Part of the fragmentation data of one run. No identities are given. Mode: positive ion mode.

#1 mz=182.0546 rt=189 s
46.067; 5
54.990; 12
55.981; 5
71.953; 9
82.999; 12
86.061; 5
96.998; 5
98.976; 100
99.981; 37
111.006; 14
137.053; 9
139.130; 7

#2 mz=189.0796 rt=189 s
40.961; 21
42.032; 21
42.907; 21
59.061; 25
61.991; 25
83.002; 25
93.075; 25
98.979; 100
99.981; 75
101.010; 25
104.045; 25
104.878; 25
106.973; 25
108.016; 25
111.010; 25
118.054; 25
136.025; 21
137.038; 25
139.130; 21
139.822; 21
140.014; 25
143.061; 21
144.070; 21
146.068; 25
148.147; 21
148.871; 21
176.026; 25
189.078; 25

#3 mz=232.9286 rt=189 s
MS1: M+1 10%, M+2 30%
55.025; 50
69.047; 50
70.064; 50
83.923; 50
98.979; 100
123.119; 50
128.037; 50
130.893; 100
146.103; 50
151.035; 43
153.856; 43
155.836; 43
160.093; 43
164.839; 43
168.182; 43
170.148; 43
172.034; 50
174.799; 43
177.085; 43
178.196; 50
180.035; 43
181.814; 43
183.128; 43
186.055; 50
190.162; 43
194.179; 50
203.936; 50
211.086; 50

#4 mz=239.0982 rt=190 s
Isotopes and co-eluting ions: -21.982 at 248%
80.954; 7
98.978; 100
157.022; 5
183.145; 5

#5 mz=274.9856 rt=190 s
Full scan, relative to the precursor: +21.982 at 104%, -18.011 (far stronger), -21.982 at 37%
59.059; 16
74.068; 16
85.038; 16
86.033; 32
98.979; 100
106.089; 16
129.997; 16
137.058; 16
137.989; 32
148.906; 32
149.014; 16
166.020; 32
167.034; 14
167.141; 14
167.799; 14
169.076; 14
172.117; 14
174.031; 16
175.207; 14
175.935; 14
176.151; 14
176.946; 14
180.158; 14
184.034; 14
192.889; 16
193.037; 16
256.966; 16
257.133; 16

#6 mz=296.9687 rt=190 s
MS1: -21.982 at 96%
47.068; 14
80.950; 14
86.031; 14
98.978; 27
114.057; 14
132.956; 14
154.934; 27
172.950; 14
174.799; 12
175.856; 12
177.074; 12
178.034; 12
178.950; 12
179.809; 12
180.026; 12
182.064; 12
187.005; 12
187.799; 12
194.924; 27
196.952; 41
200.091; 14
212.932; 14
214.965; 100
248.995; 14
252.119; 14
253.099; 14
265.040; 14
282.076; 14

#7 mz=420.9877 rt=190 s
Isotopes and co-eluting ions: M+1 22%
47.071; 25
87.936; 25
104.999; 75
116.056; 25
149.026; 25
154.939; 25
179.826; 25
180.987; 50
256.973; 75
259.068; 25
262.980; 25
274.985; 50
275.102; 25
289.232; 21
293.184; 25
300.743; 50
303.019; 25
314.763; 21
316.013; 21
317.309; 21
318.755; 21
319.325; 21
319.953; 21
321.294; 21
338.986; 75
361.016; 25
376.277; 100
397.651; 25

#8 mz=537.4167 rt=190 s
42.985; 20
73.047; 20
93.868; 20
147.073; 60
154.809; 20
160.810; 20
180.975; 20
202.126; 20
221.095; 20
223.072; 20
281.059; 60
282.061; 100
292.175; 20
338.978; 20
341.168; 20
372.061; 20
374.154; 20
393.756; 17
415.030; 20
416.052; 60
417.272; 20
447.751; 20
481.187; 20
486.389; 20
492.283; 20
504.131; 20
509.982; 20
537.410; 60

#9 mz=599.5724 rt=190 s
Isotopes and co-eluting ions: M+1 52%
396.046; 15
397.780; 15
398.447; 15
399.707; 15
412.768; 18
416.050; 36
431.235; 15
436.939; 18
437.818; 15
438.321; 15
440.191; 15
441.026; 15
444.133; 15
444.385; 15
445.013; 15
445.512; 18
445.874; 15
447.885; 15
449.198; 15
449.901; 15
451.957; 18
452.435; 15
454.833; 18
512.849; 18
537.407; 18
551.897; 18
592.898; 18
599.576; 100

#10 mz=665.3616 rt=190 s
92.066; 33
183.053; 33
241.759; 33
283.977; 33
325.284; 33
406.210; 33
409.252; 33
434.226; 100
450.512; 33
460.449; 29
463.654; 29
466.120; 29
469.364; 29
472.954; 29
475.761; 29
475.896; 29
476.850; 29
477.120; 29
477.716; 29
479.385; 29
479.807; 29
482.458; 29
485.042; 29
495.306; 33
515.437; 33
599.579; 67
609.399; 33
637.210; 33

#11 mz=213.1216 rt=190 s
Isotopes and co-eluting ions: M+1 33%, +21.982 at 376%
40.036; 20
45.024; 20
48.927; 17
54.071; 17
54.984; 60
67.052; 20
71.956; 40
84.042; 20
94.071; 20
96.056; 20
98.064; 20
98.978; 100
103.874; 20
122.852; 20
138.071; 17
140.123; 17
142.080; 40
144.864; 17
145.048; 17
150.884; 17
156.137; 17
158.979; 17
159.183; 17
160.041; 17
162.927; 17
167.097; 17
196.099; 40
197.100; 40

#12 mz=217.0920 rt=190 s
45.033; 7
54.987; 7
71.951; 7
74.933; 28
82.031; 21
83.049; 14
87.042; 7
89.045; 7
98.979; 100
101.069; 7
111.044; 14
113.063; 7
115.961; 7
121.104; 7
136.064; 7
148.068; 14
149.809; 6
149.941; 6
151.052; 6
155.072; 7
156.055; 6
157.063; 6
160.107; 6
164.055; 6
164.969; 6
166.038; 6
168.119; 6
172.054; 7

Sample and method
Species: Homo sapiens
Acquired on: ABI Sciex 6600 TripleTOF
Study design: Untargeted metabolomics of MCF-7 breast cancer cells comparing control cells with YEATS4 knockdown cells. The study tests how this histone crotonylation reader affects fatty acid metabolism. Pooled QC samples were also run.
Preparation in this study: Cells extracted with acetonitrile:methanol:water 2:2:1 with labeled internal standards, homogenized, sonicated, dried, reconstituted in 50% acetonitrile; HILIC (BEH Amide) UPLC with TripleTOF 6600 IDA, positive mode.
Genotype: wild type
Material: breast cancer cells
Strain: MCF-7
Sample: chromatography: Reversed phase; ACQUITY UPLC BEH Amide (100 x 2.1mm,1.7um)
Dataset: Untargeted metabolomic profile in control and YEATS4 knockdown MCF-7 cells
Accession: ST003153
